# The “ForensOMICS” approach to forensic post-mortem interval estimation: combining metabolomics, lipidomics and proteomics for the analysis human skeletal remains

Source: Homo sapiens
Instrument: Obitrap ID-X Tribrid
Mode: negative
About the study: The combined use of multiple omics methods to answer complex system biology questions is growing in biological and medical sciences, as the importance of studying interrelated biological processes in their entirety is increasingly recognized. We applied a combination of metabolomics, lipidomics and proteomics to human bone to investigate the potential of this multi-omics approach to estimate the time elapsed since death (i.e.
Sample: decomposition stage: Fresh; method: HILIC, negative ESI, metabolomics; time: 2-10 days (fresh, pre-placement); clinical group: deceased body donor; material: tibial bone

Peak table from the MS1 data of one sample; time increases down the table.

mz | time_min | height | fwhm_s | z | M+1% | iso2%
607.401 | 1.82 | 3.9e4 | 6 | - | - | -
395.278 | 1.82 | 3.7e4 | 8 | - | - | -
1012.791 | 1.82 | 3.1e4 | 4 | - | - | -
662.835 | 1.82 | 3.0e4 | 8 | - | - | -
719.090 | 1.83 | 1.6e5 | 6 | 1 | 29 | -
484.868 | 1.83 | 1.3e5 | 5 | - | - | -
599.090 | 1.83 | 1.2e5 | 4 | - | - | -
388.218 | 1.83 | 1.1e5 | 14 | - | - | -
514.891 | 1.83 | 9.8e4 | 7 | - | - | -
411.213 | 1.83 | 9.5e4 | 8 | - | - | -
515.182 | 1.83 | 9.1e4 | 8 | - | - | -
735.064 | 1.83 | 8.3e4 | 5 | - | - | -
515.162 | 1.83 | 8.3e4 | 6 | - | - | -
523.188 | 1.83 | 7.7e4 | 4 | - | - | -
361.198 | 1.83 | 7.4e4 | 6 | - | - | -
855.063 | 1.83 | 7.1e4 | 6 | - | - | -
385.244 | 1.83 | 6.3e4 | 5 | - | - | -
407.202 | 1.83 | 6.2e4 | 5 | - | - | -
377.193 | 1.83 | 5.3e4 | 6 | - | - | -
424.266 | 1.83 | 5.3e4 | 5 | - | - | -
510.879 | 1.83 | 5.2e4 | 8 | - | - | -
583.170 | 1.83 | 5.0e4 | 8 | - | - | -
493.317 | 1.83 | 4.8e4 | 9 | - | - | -
458.877 | 1.83 | 4.8e4 | 8 | - | - | -
629.383 | 1.83 | 4.8e4 | 6 | - | - | -
374.044 | 1.83 | 4.7e4 | 8 | - | - | -
443.249 | 1.83 | 4.7e4 | 6 | - | - | -
517.199 | 1.83 | 4.7e4 | 4 | - | - | -
395.204 | 1.83 | 4.1e4 | 6 | - | - | -
653.062 | 1.83 | 3.8e4 | 4 | - | - | -
377.160 | 1.83 | 3.7e4 | 5 | - | - | -
681.424 | 1.83 | 3.6e4 | 9 | - | - | -
360.189 | 1.83 | 3.3e4 | 8 | - | - | -
635.162 | 1.84 | 1.5e5 | 5 | 1 | 26 | -
531.103 | 1.84 | 1.3e5 | 5 | - | - | -
792.856 | 1.84 | 1.3e5 | 8 | - | - | -
443.285 | 1.84 | 1.1e5 | 6 | - | - | -
463.115 | 1.84 | 1.0e5 | 5 | - | - | -
455.200 | 1.84 | 9.4e4 | 11 | - | - | -
447.175 | 1.84 | 8.6e4 | 6 | - | - | -
481.215 | 1.84 | 6.7e4 | 6 | - | - | -
565.333 | 1.84 | 6.0e4 | 9 | - | - | -
397.280 | 1.84 | 5.9e4 | 8 | - | - | -
395.228 | 1.84 | 5.3e4 | 7 | - | - | -
456.204 | 1.84 | 5.0e4 | 4 | - | - | -
374.905 | 1.84 | 5.0e4 | 7 | - | - | -
787.112 | 1.84 | 4.8e4 | 8 | - | - | -
501.203 | 1.84 | 4.6e4 | 3 | - | - | -
448.199 | 1.84 | 4.6e4 | 5 | - | - | -
427.172 | 1.84 | 4.4e4 | 10 | - | - | -
462.878 | 1.84 | 3.8e4 | 4 | - | - | -
401.924 | 1.84 | 3.5e4 | 5 | - | - | -
358.991 | 1.84 | 3.4e4 | 8 | - | - | -
441.268 | 1.84 | 3.4e4 | 5 | - | - | -
631.402 | 1.84 | 3.4e4 | 10 | - | - | -
678.812 | 1.84 | 3.0e4 | 5 | - | - | -
620.843 | 1.85 | 1.4e5 | 7 | - | - | -
552.856 | 1.85 | 1.4e5 | 6 | - | - | -
378.916 | 1.85 | 1.3e5 | 5 | - | - | -
688.830 | 1.85 | 1.3e5 | 6 | - | - | -
703.149 | 1.85 | 1.2e5 | 8 | 1 | 26 | -
521.911 | 1.85 | 1.1e5 | 7 | - | - | -
756.817 | 1.85 | 9.2e4 | 8 | - | - | -
824.804 | 1.85 | 8.2e4 | 6 | - | - | -
416.881 | 1.85 | 8.1e4 | 6 | - | - | -
446.904 | 1.85 | 8.1e4 | 8 | - | - | -
429.185 | 1.85 | 7.1e4 | 4 | - | - | -
479.200 | 1.85 | 5.7e4 | 5 | - | - | -
623.342 | 1.85 | 5.4e4 | 4 | - | - | -
591.175 | 1.85 | 5.3e4 | 6 | - | - | -
583.148 | 1.85 | 4.9e4 | 6 | - | - | -
651.135 | 1.85 | 4.8e4 | 8 | - | - | -
549.131 | 1.85 | 4.7e4 | 6 | - | - | -
470.296 | 1.85 | 4.1e4 | 7 | - | - | -
425.237 | 1.85 | 3.8e4 | 8 | - | - | -
549.202 | 1.85 | 3.8e4 | 4 | - | - | -
364.236 | 1.85 | 3.6e4 | 5 | - | - | -
495.160 | 1.85 | 3.3e4 | 9 | - | - | -
547.188 | 1.85 | 3.2e4 | 6 | - | - | -
663.455 | 1.85 | 3.2e4 | 15 | - | - | -
516.132 | 1.86 | 1.2e5 | 6 | - | - | -
487.001 | 1.86 | 1.1e5 | 8 | - | - | -
413.229 | 1.86 | 9.7e4 | 12 | - | - | -
379.187 | 1.86 | 9.4e4 | 10 | - | - | -
387.259 | 1.86 | 8.2e4 | 6 | - | - | -
449.211 | 1.86 | 6.3e4 | 4 | - | - | -
839.123 | 1.86 | 5.6e4 | 8 | - | - | -
907.111 | 1.86 | 5.0e4 | 5 | - | - | -
578.867 | 1.86 | 4.8e4 | 9 | - | - | -
674.856 | 1.86 | 4.2e4 | 5 | - | - | -
659.162 | 1.86 | 4.1e4 | 5 | - | - | -
459.257 | 1.86 | 3.7e4 | 5 | - | - | -
598.852 | 1.86 | 3.2e4 | 6 | - | - | -
440.995 | 1.87 | 1.5e5 | 6 | - | - | -
389.249 | 1.87 | 8.8e4 | 6 | - | - | -
718.852 | 1.87 | 4.3e4 | 3 | - | - | -
467.263 | 1.87 | 4.3e4 | 6 | - | - | -
629.438 | 1.87 | 3.6e4 | 6 | - | - | -
605.440 | 1.87 | 3.2e4 | 9 | - | - | -
666.839 | 1.87 | 3.2e4 | 5 | - | - | -
353.198 | 1.88 | 1.5e5 | 9 | 1 | 27 | -
381.275 | 1.88 | 4.0e4 | 7 | - | - | -
608.459 | 1.88 | 3.3e4 | 11 | - | - | -
397.224 | 1.89 | 1.5e5 | 8 | - | - | -
613.105 | 1.89 | 8.7e4 | 6 | - | - | -
628.503 | 1.89 | 7.4e4 | 8 | - | - | -
817.067 | 1.89 | 6.3e4 | 6 | - | - | -
429.152 | 1.89 | 4.8e4 | 5 | - | - | -
576.317 | 1.89 | 4.1e4 | 7 | - | - | -
653.497 | 1.89 | 3.9e4 | 6 | - | - | -
937.067 | 1.89 | 3.6e4 | 6 | - | - | -
757.526 | 1.89 | 3.6e4 | 7 | - | - | -
423.007 | 1.89 | 3.4e4 | 6 | - | - | -
359.185 | 1.90 | 1.5e5 | 9 | - | - | -
361.165 | 1.90 | 1.3e5 | 6 | 1 | 20 | -
409.143 | 1.90 | 1.3e5 | 6 | - | - | -
441.250 | 1.90 | 1.3e5 | 5 | - | - | -
361.203 | 1.90 | 1.1e5 | 4 | - | - | -
801.093 | 1.90 | 6.8e4 | 8 | - | - | -
637.357 | 1.90 | 5.8e4 | 7 | - | - | -
364.255 | 1.90 | 5.2e4 | 16 | - | - | -
869.079 | 1.90 | 4.3e4 | 5 | - | - | -
417.218 | 1.90 | 4.0e4 | 5 | - | - | -
885.052 | 1.90 | 3.8e4 | 6 | - | - | -
659.339 | 1.90 | 3.5e4 | 3 | - | - | -
766.589 | 1.90 | 3.4e4 | 17 | - | - | -
375.051 | 1.90 | 3.4e4 | 5 | - | - | -
637.411 | 1.90 | 3.1e4 | 3 | - | - | -
511.078 | 1.90 | 3.1e4 | 5 | - | - | -
625.355 | 1.90 | 3.0e4 | 3 | - | - | -
594.362 | 1.91 | 1.3e5 | 8 | 1 | 46 | -
665.118 | 1.91 | 1.2e5 | 9 | 1 | 33 | -
651.373 | 1.91 | 1.0e5 | 5 | 1 | 43 | -
645.416 | 1.91 | 9.3e4 | 7 | 1 | 45 | -
771.542 | 1.91 | 9.0e4 | 6 | 1 | 66 | -
477.131 | 1.91 | 8.7e4 | 8 | - | - | -
607.455 | 1.91 | 8.4e4 | 8 | - | - | -
733.106 | 1.91 | 8.1e4 | 8 | 1 | 45 | -
485.276 | 1.91 | 7.9e4 | 6 | - | - | -
673.355 | 1.91 | 7.5e4 | 4 | - | - | -
589.445 | 1.91 | 7.5e4 | 6 | 1 | 48 | -
643.398 | 1.91 | 6.7e4 | 5 | 1 | 38 | -
618.360 | 1.91 | 6.6e4 | 10 | - | - | -
749.079 | 1.91 | 6.3e4 | 5 | - | - | -
631.453 | 1.91 | 6.1e4 | 10 | - | - | -
681.092 | 1.91 | 5.7e4 | 6 | 1 | 37 | -
624.318 | 1.91 | 5.5e4 | 6 | 1 | 58 | -
587.432 | 1.91 | 5.5e4 | 6 | 1 | 38 | -
729.495 | 1.91 | 5.4e4 | 5 | - | - | -
723.540 | 1.91 | 4.8e4 | 10 | 1 | 54 | -
529.302 | 1.91 | 3.6e4 | 6 | - | - | -
497.139 | 1.91 | 3.6e4 | 7 | - | - | -
619.400 | 1.91 | 3.5e4 | 5 | - | - | -
639.370 | 1.91 | 3.3e4 | 5 | - | - | -
953.041 | 1.91 | 3.2e4 | 4 | - | - | -
591.461 | 1.92 | 1.7e5 | 11 | 1 | 52 | -
741.586 | 1.92 | 1.5e5 | 8 | 1 | 48 | -
657.457 | 1.92 | 1.4e5 | 6 | 1 | 41 | -
378.224 | 1.92 | 1.2e5 | 8 | - | - | -
613.443 | 1.92 | 9.5e4 | 9 | 1 | 48 | -
621.416 | 1.92 | 7.3e4 | 5 | 1 | 48 | -
407.289 | 1.92 | 7.0e4 | 6 | - | - | -
395.151 | 1.92 | 6.8e4 | 12 | - | - | -
623.472 | 1.92 | 6.7e4 | 6 | - | - | -
737.558 | 1.92 | 4.6e4 | 6 | - | - | -
436.316 | 1.92 | 4.6e4 | 6 | - | - | -
611.431 | 1.92 | 4.4e4 | 7 | - | - | -
606.472 | 1.92 | 3.2e4 | 3 | - | - | -
711.386 | 1.92 | 3.1e4 | 4 | - | - | -
462.160 | 1.92 | 9.8e4 | 9 | - | - | -
545.118 | 1.92 | 9.6e4 | 5 | - | - | -
699.539 | 1.92 | 6.5e4 | 10 | 1 | 61 | -
491.322 | 1.92 | 5.8e4 | 5 | - | - | -
510.233 | 1.92 | 5.6e4 | 7 | - | - | -
619.365 | 1.92 | 5.2e4 | 5 | - | - | -
433.010 | 1.92 | 4.7e4 | 9 | 1 | 36 | -
671.432 | 1.92 | 4.0e4 | 3 | - | - | -
609.470 | 1.92 | 3.9e4 | 10 | - | - | -
355.174 | 1.92 | 3.7e4 | 8 | - | - | -
410.160 | 1.92 | 3.1e4 | 5 | - | - | -
447.062 | 1.93 | 1.2e5 | 9 | 1 | 42 | 31
481.363 | 1.93 | 5.4e4 | 6 | 1 | 32 | -
481.279 | 1.93 | 3.9e4 | 7 | - | - | -
627.500 | 1.94 | 1.4e5 | 9 | - | - | -
615.459 | 1.94 | 1.4e5 | 8 | 1 | 54 | -
637.443 | 1.94 | 7.4e4 | 8 | - | - | -
643.490 | 1.94 | 6.7e4 | 13 | - | - | -
765.584 | 1.94 | 6.4e4 | 8 | - | - | -
446.212 | 1.94 | 4.0e4 | 6 | - | - | -
644.378 | 1.94 | 3.5e4 | 9 | - | - | -
450.924 | 1.94 | 3.4e4 | 4 | - | - | -
665.474 | 1.94 | 3.4e4 | 7 | 1 | 66 | -
617.388 | 1.94 | 3.0e4 | 6 | - | - | -
371.064 | 1.95 | 1.6e5 | 5 | 1 | 31 | 16
433.216 | 1.95 | 1.0e5 | 15 | 1 | 29 | -
480.277 | 1.95 | 6.7e4 | 13 | - | - | -
431.182 | 1.95 | 6.3e4 | 4 | 1 | 37 | -
504.277 | 1.95 | 5.8e4 | 7 | - | - | -
636.429 | 1.95 | 5.3e4 | 6 | - | - | -
601.448 | 1.95 | 4.3e4 | 6 | - | - | -
389.074 | 1.95 | 3.5e4 | 5 | - | - | -
379.228 | 1.95 | 3.4e4 | 8 | - | - | -
635.432 | 1.95 | 3.1e4 | 5 | - | - | -
743.599 | 1.96 | 6.8e4 | 8 | 1 | 54 | -
497.026 | 1.96 | 4.4e4 | 9 | - | - | -
389.229 | 1.96 | 4.4e4 | 9 | - | - | -
540.214 | 1.96 | 4.1e4 | 7 | - | - | -
701.554 | 1.96 | 4.0e4 | 9 | 1 | 51 | -
596.378 | 1.96 | 3.9e4 | 6 | 1 | 56 | -
569.190 | 1.96 | 3.4e4 | 10 | - | - | -
387.284 | 1.97 | 1.5e5 | 6 | - | - | -
431.263 | 1.97 | 1.4e5 | 12 | 1 | 22 | -
593.475 | 1.97 | 1.2e5 | 9 | 1 | 43 | -
553.329 | 1.97 | 1.1e5 | 6 | - | - | -
751.573 | 1.97 | 7.8e4 | 8 | - | - | -
554.331 | 1.97 | 6.6e4 | 6 | - | - | -
665.389 | 1.97 | 5.9e4 | 4 | - | - | -
611.147 | 1.97 | 5.6e4 | 6 | 3 | 67 | -
687.371 | 1.97 | 5.3e4 | 4 | - | - | -
423.159 | 1.97 | 5.3e4 | 6 | - | - | -
785.558 | 1.97 | 5.2e4 | 8 | 1 | 70 | -
647.429 | 1.97 | 4.8e4 | 5 | - | - | -
633.469 | 1.97 | 4.4e4 | 7 | 1 | 48 | -
656.487 | 1.97 | 3.8e4 | 6 | - | - | -
482.292 | 1.97 | 3.8e4 | 6 | - | - | -
747.121 | 1.97 | 3.5e4 | 3 | - | - | -
524.248 | 1.97 | 3.4e4 | 9 | - | - | -
632.486 | 1.97 | 3.4e4 | 5 | - | - | -
491.147 | 1.97 | 3.3e4 | 6 | - | - | -
559.134 | 1.97 | 3.3e4 | 5 | - | - | -
650.443 | 1.97 | 3.1e4 | 4 | - | - | -
617.474 | 1.98 | 1.3e5 | 6 | 1 | 48 | -
543.160 | 1.98 | 9.4e4 | 6 | 1 | 32 | -
629.515 | 1.98 | 9.2e4 | 10 | 1 | 47 | -
625.448 | 1.98 | 8.0e4 | 5 | 1 | 51 | -
472.227 | 1.98 | 6.3e4 | 6 | - | - | -
668.526 | 1.98 | 4.8e4 | 5 | - | - | -
638.335 | 1.98 | 4.3e4 | 6 | - | - | -
603.463 | 1.98 | 3.4e4 | 6 | - | - | -
483.294 | 1.98 | 3.4e4 | 15 | - | - | -
475.173 | 1.99 | 1.5e5 | 5 | 1 | 27 | -
645.508 | 1.99 | 1.0e5 | 8 | 1 | 47 | -
723.155 | 1.99 | 5.2e4 | 5 | - | - | -
386.268 | 1.99 | 5.1e4 | 7 | - | - | -
675.484 | 1.99 | 3.3e4 | 5 | - | - | -
452.276 | 2.00 | 1.4e5 | 6 | 1 | 27 | -
365.216 | 2.00 | 1.2e5 | 6 | 1 | 26 | -
642.477 | 2.00 | 9.1e4 | 8 | - | - | -
455.263 | 2.00 | 9.1e4 | 11 | 1 | 31 | -
676.459 | 2.00 | 8.0e4 | 5 | 1 | 44 | -
709.466 | 2.00 | 4.8e4 | 6 | 1 | 46 | -
797.420 | 2.00 | 4.4e4 | 3 | 1 | 46 | -
381.203 | 2.00 | 4.3e4 | 10 | - | - | -
709.526 | 2.00 | 4.2e4 | 10 | - | - | -
659.432 | 2.00 | 4.1e4 | 6 | - | - | -
679.531 | 2.00 | 4.0e4 | 9 | - | - | -
755.463 | 2.00 | 3.8e4 | 6 | - | - | -
610.502 | 2.00 | 3.8e4 | 5 | - | - | -
679.134 | 2.00 | 3.5e4 | 6 | - | - | -
459.147 | 2.00 | 3.5e4 | 6 | - | - | -
507.028 | 2.00 | 3.5e4 | 17 | - | - | -
667.401 | 2.00 | 3.3e4 | 10 | - | - | -
456.342 | 2.00 | 3.0e4 | 6 | - | - | -
636.518 | 2.01 | 1.2e5 | 6 | 1 | 40 | -
635.484 | 2.01 | 1.1e5 | 6 | 1 | 43 | -
415.244 | 2.01 | 9.1e4 | 8 | 1 | 26 | -
729.433 | 2.01 | 7.1e4 | 5 | - | - | -
521.081 | 2.01 | 6.6e4 | 8 | 1 | 47 | -
658.500 | 2.01 | 6.0e4 | 5 | - | - | -
679.405 | 2.01 | 4.6e4 | 4 | 1 | 55 | -
413.252 | 2.01 | 4.1e4 | 10 | - | - | -
604.350 | 2.01 | 4.0e4 | 7 | - | - | -
710.529 | 2.01 | 3.5e4 | 3 | - | - | -
983.693 | 2.01 | 3.5e4 | 6 | - | - | -
498.287 | 2.01 | 3.4e4 | 5 | - | - | -
371.258 | 2.01 | 3.0e4 | 8 | - | - | -
373.201 | 2.02 | 1.3e5 | 10 | 1 | 21 | -
669.529 | 2.02 | 1.2e5 | 6 | - | - | -
478.292 | 2.02 | 1.1e5 | 6 | - | - | -
627.461 | 2.02 | 8.4e4 | 7 | 1 | 55 | -
587.180 | 2.02 | 8.3e4 | 13 | - | - | -
405.241 | 2.02 | 7.4e4 | 8 | 1 | 25 | -
409.305 | 2.02 | 7.4e4 | 5 | - | - | -
438.332 | 2.02 | 5.4e4 | 6 | - | - | -
362.268 | 2.02 | 4.5e4 | 5 | - | - | -
485.067 | 2.02 | 4.3e4 | 5 | - | - | -
752.576 | 2.02 | 3.5e4 | 8 | - | - | -
355.283 | 2.03 | 1.1e5 | 12 | 1 | 25 | -
585.097 | 2.03 | 7.0e4 | 5 | 1 | 48 | -
417.208 | 2.03 | 4.6e4 | 6 | - | - | -
607.484 | 2.03 | 3.6e4 | 7 | - | - | -
397.167 | 2.03 | 3.5e4 | 18 | - | - | -
614.505 | 2.04 | 7.4e4 | 6 | - | - | -
465.284 | 2.04 | 7.1e4 | 8 | - | - | -
687.475 | 2.04 | 5.6e4 | 6 | 1 | 41 | -
655.167 | 2.04 | 4.8e4 | 7 | - | - | -
525.377 | 2.04 | 4.4e4 | 4 | - | - | -
748.621 | 2.04 | 3.5e4 | 11 | - | - | -
728.986 | 2.04 | 3.0e4 | 4 | - | - | -
869.269 | 2.05 | 9.7e4 | 6 | 1 | 45 | -
841.440 | 2.05 | 6.2e4 | 6 | - | - | -
373.273 | 2.05 | 4.6e4 | 9 | - | - | -
909.426 | 2.05 | 4.5e4 | 10 | - | - | -
428.281 | 2.05 | 3.2e4 | 6 | - | - | -
596.999 | 2.06 | 1.5e5 | 5 | 1 | 15 | -
400.283 | 2.06 | 5.3e4 | 5 | 1 | 41 | -
870.610 | 2.06 | 5.2e4 | 12 | 1 | 66 | 45
418.305 | 2.06 | 4.4e4 | 5 | - | - | -
759.485 | 2.06 | 4.4e4 | 8 | - | - | -
365.144 | 2.06 | 3.7e4 | 6 | - | - | -
599.355 | 2.06 | 3.3e4 | 5 | - | - | -
479.296 | 2.06 | 3.1e4 | 5 | - | - | -
603.008 | 2.06 | 3.1e4 | 5 | - | - | -
641.475 | 2.07 | 1.3e5 | 10 | - | - | -
651.502 | 2.07 | 1.3e5 | 12 | 1 | 56 | -
469.282 | 2.07 | 1.1e5 | 5 | 1 | 28 | -
524.998 | 2.07 | 9.4e4 | 5 | - | - | -
504.223 | 2.07 | 9.3e4 | 12 | - | - | -
912.656 | 2.07 | 8.1e4 | 10 | 1 | 57 | 32
795.528 | 2.07 | 7.6e4 | 4 | 1 | 55 | -
706.473 | 2.07 | 5.1e4 | 8 | - | - | -
658.331 | 2.07 | 5.0e4 | 4 | - | - | -
667.492 | 2.07 | 4.8e4 | 10 | - | - | -
541.268 | 2.07 | 4.2e4 | 6 | - | - | -
397.188 | 2.07 | 3.9e4 | 5 | - | - | -
725.385 | 2.07 | 3.9e4 | 8 | - | - | -
821.546 | 2.07 | 3.2e4 | 5 | - | - | -
615.351 | 2.07 | 3.0e4 | 4 | - | - | -
693.528 | 2.08 | 1.4e5 | 6 | 1 | 47 | 22
893.453 | 2.08 | 7.5e4 | 11 | - | - | -
826.470 | 2.08 | 6.8e4 | 8 | - | - | -
805.554 | 2.08 | 6.0e4 | 4 | 1 | 68 | -
368.278 | 2.08 | 6.0e4 | 5 | - | - | -
675.557 | 2.08 | 6.0e4 | 8 | 1 | 53 | -
441.188 | 2.08 | 5.5e4 | 13 | 1 | 31 | -
433.278 | 2.08 | 5.0e4 | 5 | - | - | -
463.288 | 2.08 | 4.6e4 | 9 | - | - | -
733.413 | 2.08 | 4.0e4 | 5 | - | - | -
445.147 | 2.08 | 3.9e4 | 5 | - | - | -
653.480 | 2.08 | 3.8e4 | 9 | - | - | -
495.367 | 2.08 | 3.5e4 | 4 | - | - | -
520.210 | 2.08 | 3.4e4 | 5 | - | - | -
561.178 | 2.08 | 3.2e4 | 13 | - | - | -
384.235 | 2.09 | 1.6e5 | 8 | - | - | -
556.347 | 2.09 | 1.6e5 | 12 | - | - | -
429.215 | 2.09 | 1.4e5 | 11 | - | - | -
741.456 | 2.09 | 1.2e5 | 7 | - | - | -
519.193 | 2.09 | 9.8e4 | 12 | - | - | -
763.435 | 2.09 | 9.6e4 | 9 | 1 | 46 | 34
1079.725 | 2.09 | 8.5e4 | 6 | 1 | 65 | 30
389.196 | 2.09 | 8.5e4 | 5 | - | - | -
657.528 | 2.09 | 7.8e4 | 10 | 1 | 43 | -
612.518 | 2.09 | 7.5e4 | 4 | - | - | -
669.504 | 2.09 | 7.1e4 | 7 | 1 | 36 | -
426.299 | 2.09 | 7.1e4 | 5 | 1 | 38 | -
579.008 | 2.09 | 7.0e4 | 5 | - | - | -
513.308 | 2.09 | 6.5e4 | 4 | - | - | -
659.486 | 2.09 | 6.3e4 | 5 | 1 | 46 | -
571.492 | 2.09 | 5.5e4 | 9 | 1 | 43 | -
419.205 | 2.09 | 5.0e4 | 7 | - | - | -
463.268 | 2.09 | 5.0e4 | 8 | - | - | -
456.258 | 2.09 | 4.3e4 | 6 | - | - | -
1066.993 | 2.09 | 4.1e4 | 5 | - | - | -
959.725 | 2.09 | 3.8e4 | 5 | 1 | 95 | -
643.456 | 2.09 | 3.7e4 | 4 | - | - | -
388.284 | 2.09 | 3.6e4 | 4 | - | - | -
463.341 | 2.09 | 3.2e4 | 5 | - | - | -
608.289 | 2.09 | 3.2e4 | 6 | - | - | -
847.394 | 2.09 | 3.1e4 | 9 | - | - | -
642.003 | 2.10 | 1.3e5 | 5 | - | - | -
705.466 | 2.10 | 1.1e5 | 6 | - | - | -
425.203 | 2.10 | 1.1e5 | 8 | 1 | 17 | -
679.463 | 2.10 | 8.5e4 | 8 | 1 | 45 | 48
683.474 | 2.10 | 8.1e4 | 9 | 1 | 51 | -
645.474 | 2.10 | 6.2e4 | 5 | 1 | 49 | -
481.222 | 2.10 | 6.2e4 | 8 | - | - | -
633.483 | 2.10 | 5.8e4 | 5 | - | - | -
509.286 | 2.10 | 5.4e4 | 5 | - | - | -
613.522 | 2.10 | 4.9e4 | 5 | - | - | -
493.190 | 2.10 | 4.8e4 | 11 | - | - | -
493.307 | 2.10 | 4.7e4 | 8 | 1 | 48 | -
831.422 | 2.10 | 4.6e4 | 9 | - | - | -
1085.680 | 2.10 | 4.5e4 | 6 | 1 | 86 | -
362.253 | 2.10 | 4.4e4 | 6 | - | - | -
423.265 | 2.10 | 4.4e4 | 4 | - | - | -
747.451 | 2.10 | 4.2e4 | 9 | - | - | -
1027.712 | 2.10 | 4.1e4 | 4 | 1 | 93 | -
380.240 | 2.10 | 3.8e4 | 6 | - | - | -
1095.699 | 2.10 | 3.7e4 | 8 | 1 | 101 | -
510.179 | 2.10 | 3.2e4 | 12 | - | - | -
527.357 | 2.10 | 3.2e4 | 11 | - | - | -
758.482 | 2.11 | 1.6e5 | 7 | - | - | -
405.226 | 2.11 | 1.2e5 | 6 | 1 | 28 | -
363.219 | 2.11 | 8.8e4 | 5 | 1 | 24 | -
673.578 | 2.11 | 6.8e4 | 12 | 1 | 67 | -
429.239 | 2.11 | 5.9e4 | 7 | - | - | -
452.222 | 2.11 | 5.7e4 | 8 | - | - | -
751.461 | 2.11 | 5.2e4 | 8 | - | - | -
487.194 | 2.11 | 4.8e4 | 11 | - | - | -
1147.713 | 2.11 | 4.6e4 | 9 | - | - | -
